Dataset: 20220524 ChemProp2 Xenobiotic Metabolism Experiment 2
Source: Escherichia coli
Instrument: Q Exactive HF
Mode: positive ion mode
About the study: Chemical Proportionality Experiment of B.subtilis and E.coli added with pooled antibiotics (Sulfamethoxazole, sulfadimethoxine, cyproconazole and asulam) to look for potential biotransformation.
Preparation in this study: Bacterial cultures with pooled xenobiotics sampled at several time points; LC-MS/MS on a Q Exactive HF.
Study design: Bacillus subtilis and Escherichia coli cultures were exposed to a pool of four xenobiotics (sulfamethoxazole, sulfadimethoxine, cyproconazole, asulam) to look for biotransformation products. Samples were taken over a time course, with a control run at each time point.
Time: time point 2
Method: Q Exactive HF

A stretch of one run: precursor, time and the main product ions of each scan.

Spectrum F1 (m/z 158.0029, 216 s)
Weak, 0-10%: 72.0813, 78.9975, 113.0598, 148.0184 | Medium, 10-30%: 106.9922 | Strong, 30-100%: 97.0079, 125.0026

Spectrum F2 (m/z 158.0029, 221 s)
Weak, 0-10%: 72.0814, 78.9975, 113.0600, 148.0182 | Medium, 10-30%: 106.9922 | Strong, 30-100%: 97.0079, 125.0025

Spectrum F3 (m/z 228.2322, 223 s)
Weak, 0-10%: 118.9867, 140.9991, 157.0765 | Medium, 10-30%: 175.0862, 224.8444 | Strong, 30-100%: 228.2321

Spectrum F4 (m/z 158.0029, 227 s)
Weak, 0-10%: 72.0814, 78.9975, 113.0599, 148.0187 | Medium, 10-30%: 106.9922 | Strong, 30-100%: 97.0079, 125.0025

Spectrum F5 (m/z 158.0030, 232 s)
Weak, 0-10%: 72.0814, 78.9976, 113.0597, 148.0182 | Medium, 10-30%: 106.9922 | Strong, 30-100%: 97.0079, 125.0026

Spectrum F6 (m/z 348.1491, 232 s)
Weak, 0-10%: 117.0091, 222.0598, 222.0841, 250.0659, 255.0907, 256.0994, 331.1198 | Medium, 10-30%: 231.0910, 232.1000 | Strong, 30-100%: 348.1477

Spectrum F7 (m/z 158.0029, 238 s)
Weak, 0-10%: 72.0813, 78.9975, 113.0601, 148.0181 | Medium, 10-30%: 106.9921 | Strong, 30-100%: 97.0079, 125.0026

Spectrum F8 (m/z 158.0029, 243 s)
Weak, 0-10%: 72.0813, 78.9975, 113.0596, 148.0182 | Medium, 10-30%: 106.9922 | Strong, 30-100%: 97.0079, 125.0025

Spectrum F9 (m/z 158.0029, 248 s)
Weak, 0-10%: 72.0813, 78.9975, 113.0601, 148.0181 | Medium, 10-30%: 106.9922 | Strong, 30-100%: 97.0079, 125.0026

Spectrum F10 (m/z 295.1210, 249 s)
Weak, 0-10%: 69.0705, 71.0376, 140.9913, 141.9946, 219.8946 | Medium, 10-30%: 71.0438, 295.1208 | Strong, 30-100%: 70.0405, 127.0123, 128.0157

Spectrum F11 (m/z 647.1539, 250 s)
Weak, 0-10%: 89.9716, 151.9699, 200.9924, 254.0221 | Medium, 10-30%: 149.9721, 303.3317, 372.0534, 425.0727 | Strong, 30-100%: 374.0495, 647.1545

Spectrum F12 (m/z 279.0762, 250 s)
Weak, 0-10%: 149.0223, 186.8884, 224.8487, 224.8698, 251.0513 | Strong, 30-100%: 205.0757, 233.0705, 251.0812, 279.0739

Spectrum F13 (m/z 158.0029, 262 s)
Weak, 0-10%: 57.0706, 72.0813, 78.9975, 113.0599, 148.0184 | Medium, 10-30%: 102.0916, 106.9922 | Strong, 30-100%: 97.0080, 125.0026

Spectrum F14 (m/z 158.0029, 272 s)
Weak, 0-10%: 72.0812, 78.9975, 102.0916, 113.0599, 148.0179 | Medium, 10-30%: 106.9922 | Strong, 30-100%: 97.0079, 125.0025

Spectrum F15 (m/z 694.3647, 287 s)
Weak, 0-10%: 167.0095, 543.5106 | Medium, 10-30%: 57.0705 | Strong, 30-100%: 74.0969

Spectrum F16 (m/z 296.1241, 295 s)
Weak, 0-10%: 72.0409, 129.0190 | Medium, 10-30%: 71.0376, 71.0439, 127.0124, 128.0157, 296.1239 | Strong, 30-100%: 70.0406

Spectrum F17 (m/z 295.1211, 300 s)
Weak, 0-10%: 71.0375, 224.8470 | Medium, 10-30%: 71.0440, 127.0125, 128.0157, 295.1202 | Strong, 30-100%: 70.0406

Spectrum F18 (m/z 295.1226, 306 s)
Weak, 0-10%: 66.0131, 71.0376, 103.1026, 128.0157, 216.2109, 224.8531, 295.1205 | Medium, 10-30%: 71.0439, 127.0122 | Strong, 30-100%: 70.0406

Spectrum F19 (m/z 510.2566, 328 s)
Weak, 0-10%: 62.9822, 176.9921, 198.9748 | Medium, 10-30%: 142.9481, 467.2141 | Strong, 30-100%: 124.9376, 167.9796, 185.9901, 449.2039, 510.2563

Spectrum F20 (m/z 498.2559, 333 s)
Weak, 0-10%: 62.9823, 185.9899, 303.3101, 303.3460, 455.2133 | Medium, 10-30%: 124.9377, 498.2568 | Strong, 30-100%: 167.9797, 218.0991, 437.2033

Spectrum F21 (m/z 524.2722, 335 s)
Weak, 0-10%: 198.9736, 303.3229 | Medium, 10-30%: 142.9480, 218.8237, 481.2280 | Strong, 30-100%: 124.9375, 167.9796, 185.9900, 463.2180, 524.2717

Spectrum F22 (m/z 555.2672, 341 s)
Weak, 0-10%: 86.0950, 124.9372, 198.9540, 216.9843, 281.0975 | Medium, 10-30%: 463.2172, 555.2714 | Strong, 30-100%: 198.9740

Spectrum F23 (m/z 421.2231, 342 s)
Weak, 0-10%: 87.1056, 167.8493, 216.9244, 259.1490 | Medium, 10-30%: 80.9482, 90.9769, 220.0750 | Strong, 30-100%: 341.2659

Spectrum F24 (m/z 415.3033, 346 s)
Weak, 0-10%: 79.9894, 233.9357, 303.3205, 380.1377 | Medium, 10-30%: 218.9381 | Strong, 30-100%: 218.9645, 415.3031

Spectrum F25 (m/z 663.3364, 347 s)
Weak, 0-10%: 98.9356, 137.0652, 142.8334, 169.1743, 539.6003, 643.0203 | Medium, 10-30%: 543.3846 | Strong, 30-100%: 136.0616, 663.3356

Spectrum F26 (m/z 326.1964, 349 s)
Weak, 0-10%: 153.0032, 219.0870 | Medium, 10-30%: 155.0188, 221.1024, 303.1798 | Strong, 30-100%: 171.0138, 237.0971

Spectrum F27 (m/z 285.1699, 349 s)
Weak, 0-10%: 153.0034, 194.0299, 220.8118, 221.1025 | Medium, 10-30%: 155.0190, 237.0970 | Strong, 30-100%: 171.0138

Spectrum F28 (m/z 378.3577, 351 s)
Weak, 0-10%: 303.3163, 303.3504 | Medium, 10-30%: 57.0706, 217.9295, 217.9561 | Strong, 30-100%: 74.0970

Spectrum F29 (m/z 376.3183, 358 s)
Weak, 0-10%: 71.9682, 74.0970, 303.3174, 303.3507, 365.6761, 366.7455 | Strong, 30-100%: 376.3185

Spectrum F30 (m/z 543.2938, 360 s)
Weak, 0-10%: 93.0708, 95.0859, 109.1013, 177.1637, 224.9287, 233.7472, 395.2026 | Medium, 10-30%: 59.0611, 224.9042 | Strong, 30-100%: 543.2916

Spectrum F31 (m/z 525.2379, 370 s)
Weak, 0-10%: 53.9800, 61.9555, 74.0969, 260.9330 | Medium, 10-30%: 133.1006, 184.8893, 224.9271 | Strong, 30-100%: 525.2349

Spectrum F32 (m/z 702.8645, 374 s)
Weak, 0-10%: 198.7797, 256.1780, 303.3137, 363.0924, 410.1046, 457.0331 | Strong, 30-100%: 90.9771, 158.9641, 217.8186, 226.9511

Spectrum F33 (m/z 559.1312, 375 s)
Weak, 0-10%: 74.0969, 175.2131, 195.2452, 385.4641 | Medium, 10-30%: 82.9451, 90.9770, 158.9639, 218.9190, 226.9505 | Strong, 30-100%: 559.1309

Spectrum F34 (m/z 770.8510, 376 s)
Weak, 0-10%: 71.9073, 294.9371, 343.9245, 756.4033 | Medium, 10-30%: 303.3306, 362.9250 | Strong, 30-100%: 90.9771, 158.9640, 226.9514

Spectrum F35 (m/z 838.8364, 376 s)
Weak, 0-10%: 106.0660, 224.9359, 355.9793, 715.8817 | Medium, 10-30%: 362.9248 | Strong, 30-100%: 90.9771, 158.9640, 226.9511

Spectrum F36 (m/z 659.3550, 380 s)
Weak, 0-10%: 89.0602, 142.0708, 162.9671, 213.0698, 224.9127, 248.8055, 474.3145 | Medium, 10-30%: 224.9332, 511.2681 | Strong, 30-100%: 659.3538

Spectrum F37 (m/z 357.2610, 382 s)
Weak, 0-10%: 54.0537, 86.0759, 173.1377, 185.2281, 303.3238, 351.7853 | Medium, 10-30%: 218.1803, 218.2074 | Strong, 30-100%: 357.2603

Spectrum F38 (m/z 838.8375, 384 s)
Weak, 0-10%: 274.0978, 325.2507, 430.9118, 453.9539 | Medium, 10-30%: 224.9151, 362.9269 | Strong, 30-100%: 90.9770, 158.9642, 226.9512

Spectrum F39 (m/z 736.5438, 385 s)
Weak, 0-10%: 90.9762, 222.1153, 222.1401, 383.1376, 551.3223, 582.9622, 651.8969 | Medium, 10-30%: 57.0706, 495.2630 | Strong, 30-100%: 74.0970

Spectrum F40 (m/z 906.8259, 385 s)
Weak, 0-10%: 101.0849, 182.0802, 195.8488, 298.9183, 430.9117, 819.1749 | Medium, 10-30%: 362.9254 | Strong, 30-100%: 90.9770, 158.9643, 226.9511

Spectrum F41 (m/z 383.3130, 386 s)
Weak, 0-10%: 90.9101, 210.1258, 303.3038, 310.1512, 342.4131, 364.6714 | Medium, 10-30%: 303.3397 | Strong, 30-100%: 383.3133

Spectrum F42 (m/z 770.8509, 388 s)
Weak, 0-10%: 61.0782, 267.0272, 303.3314, 403.6614 | Medium, 10-30%: 217.9641, 217.9914, 362.9244 | Strong, 30-100%: 90.9771, 158.9641, 226.9515

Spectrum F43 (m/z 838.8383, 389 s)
Weak, 0-10%: 161.7973, 303.3385 | Medium, 10-30%: 362.9269 | Strong, 30-100%: 90.9772, 158.9639, 226.9512

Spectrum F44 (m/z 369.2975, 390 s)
Weak, 0-10%: 66.0388, 107.0883, 164.0402, 242.2207 | Medium, 10-30%: 96.9221, 224.9328 | Strong, 30-100%: 369.2974

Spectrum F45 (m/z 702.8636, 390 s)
Weak, 0-10%: 96.9258, 226.9764, 232.9552, 303.3171, 362.9254 | Strong, 30-100%: 90.9771, 158.9638, 226.9512

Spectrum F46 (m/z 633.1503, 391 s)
Weak, 0-10%: 119.8729, 145.0741, 620.6890 | Medium, 10-30%: 303.3411 | Strong, 30-100%: 633.1496

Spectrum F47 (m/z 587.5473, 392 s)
Weak, 0-10%: 88.0475, 293.0908 | Medium, 10-30%: 222.1385 | Strong, 30-100%: 587.5472

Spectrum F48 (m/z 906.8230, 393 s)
Weak, 0-10%: 224.9133, 294.9400, 313.3478, 430.9119, 815.6117 | Medium, 10-30%: 224.9354, 362.9237 | Strong, 30-100%: 90.9772, 158.9641, 226.9512

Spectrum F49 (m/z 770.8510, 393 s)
Weak, 0-10%: 226.9269, 303.3117, 303.3449, 362.9249, 432.7898, 568.1305, 700.6504 | Strong, 30-100%: 90.9770, 158.9639, 226.9513

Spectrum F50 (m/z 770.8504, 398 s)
Weak, 0-10%: 104.1078, 294.9388, 303.3226, 306.1098, 362.9246, 744.7298 | Strong, 30-100%: 90.9771, 158.9641, 226.9514

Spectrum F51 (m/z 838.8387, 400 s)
Weak, 0-10%: 87.0664, 110.0325, 216.8452, 297.9216, 393.8765 | Medium, 10-30%: 221.0977, 362.9258 | Strong, 30-100%: 90.9771, 158.9638, 226.9513

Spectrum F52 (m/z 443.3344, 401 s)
Weak, 0-10%: 50.0356, 99.0240, 206.8164, 253.9745, 263.3004, 303.3170, 383.2915 | Medium, 10-30%: 219.1078, 219.1354 | Strong, 30-100%: 443.3349

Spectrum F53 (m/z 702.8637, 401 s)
Weak, 0-10%: 89.0601, 110.9317, 294.9387, 303.3378, 362.9257 | Strong, 30-100%: 90.9771, 158.9641, 226.9513

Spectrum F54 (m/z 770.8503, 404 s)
Weak, 0-10%: 55.9656, 65.0208, 104.1068, 105.9038, 303.3171, 362.9255 | Strong, 30-100%: 90.9770, 158.9639, 226.9512

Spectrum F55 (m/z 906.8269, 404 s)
Weak, 0-10%: 66.0849, 294.9374, 297.1895, 430.9134, 464.7010 | Medium, 10-30%: 303.3277, 362.9281 | Strong, 30-100%: 90.9770, 158.9641, 226.9511

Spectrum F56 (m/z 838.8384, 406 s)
Weak, 0-10%: 80.9055, 226.9263, 294.9369, 327.2008, 414.7890, 430.9084 | Medium, 10-30%: 362.9258 | Strong, 30-100%: 90.9770, 158.9639, 226.9512

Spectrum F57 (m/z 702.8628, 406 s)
Weak, 0-10%: 303.3267, 362.9247, 390.3889, 533.4734 | Strong, 30-100%: 90.9771, 158.9639, 226.9513

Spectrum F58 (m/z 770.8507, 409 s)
Weak, 0-10%: 74.0969, 89.9620, 168.8141, 226.9264, 303.3335, 715.4228 | Medium, 10-30%: 362.9232 | Strong, 30-100%: 90.9770, 158.9640, 226.9513

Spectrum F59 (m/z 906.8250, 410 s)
Weak, 0-10%: 126.0831, 294.9388, 331.9333, 430.9111, 432.0795, 526.5618 | Medium, 10-30%: 362.9264 | Strong, 30-100%: 90.9771, 158.9638, 226.9511

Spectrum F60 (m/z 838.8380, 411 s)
Weak, 0-10%: 155.0196, 226.9264, 251.8715, 294.9388, 385.3639, 642.2472 | Medium, 10-30%: 362.9253 | Strong, 30-100%: 90.9771, 158.9639, 226.9513
